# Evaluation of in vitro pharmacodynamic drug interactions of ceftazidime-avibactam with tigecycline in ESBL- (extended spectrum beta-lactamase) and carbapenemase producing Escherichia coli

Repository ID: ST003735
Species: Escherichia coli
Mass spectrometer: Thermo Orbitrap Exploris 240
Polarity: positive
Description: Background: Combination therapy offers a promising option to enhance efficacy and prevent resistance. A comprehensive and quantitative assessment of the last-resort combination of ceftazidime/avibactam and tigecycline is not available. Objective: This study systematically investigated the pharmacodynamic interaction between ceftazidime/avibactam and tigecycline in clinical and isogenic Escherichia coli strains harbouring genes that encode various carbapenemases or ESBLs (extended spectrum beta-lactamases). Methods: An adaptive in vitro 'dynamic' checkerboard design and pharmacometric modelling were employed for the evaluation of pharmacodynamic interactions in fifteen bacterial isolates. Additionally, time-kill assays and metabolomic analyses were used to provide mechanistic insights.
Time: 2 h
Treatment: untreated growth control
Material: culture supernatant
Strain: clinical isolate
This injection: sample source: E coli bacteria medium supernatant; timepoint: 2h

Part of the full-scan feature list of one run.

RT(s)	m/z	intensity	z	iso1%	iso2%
404	116.0863	1.5e6	-	-	-
404	305.1128	1.5e6	-	-	-
404	600.3342	9.2e5	1	27	-
404	483.1691	6.8e5	-	-	-
404	68.0492	5.3e5	-	-	-
405	316.1863	6.0e6	-	-	-
405	181.0970	1.4e6	-	-	-
405	90.0547	8.6e5	-	-	-
405	116.1031	7.0e5	-	-	-
407	118.0770	1.2e6	-	-	-
407	144.1017	4.8e5	-	-	-
408	292.1652	5.2e6	1	18	-
408	260.1602	3.1e6	1	15	-
408	200.1140	2.7e6	-	-	-
408	282.1421	1.3e6	-	-	-
408	298.1159	6.7e5	-	-	-
408	131.0813	6.0e5	-	-	-
409	519.2530	4.1e6	1	20	-
409	535.2268	1.8e6	-	-	-
409	376.1898	1.7e6	-	-	-
409	171.1126	1.1e6	-	-	-
409	116.0623	9.6e5	-	-	-
409	116.0387	9.4e5	-	-	-
409	68.0493	8.4e5	-	-	-
409	483.2420	8.3e5	-	-	-
409	375.2235	6.9e5	-	-	-
409	339.1657	6.6e5	-	-	-
409	352.1842	6.1e5	-	-	-
410	461.2600	5.4e6	1	20	-
410	228.1453	4.8e6	-	-	-
410	274.1759	4.4e6	1	16	-
410	275.2074	3.5e6	1	19	-
410	330.2020	2.7e6	1	13	-
410	296.1577	1.2e6	-	-	-
410	199.1439	8.8e5	-	-	-
410	71.0620	8.0e5	-	-	-
410	171.1490	6.0e5	-	-	-
411	223.1075	1.0e6	-	-	-
411	211.1050	8.1e5	-	-	-
411	689.4061	6.2e5	-	-	-
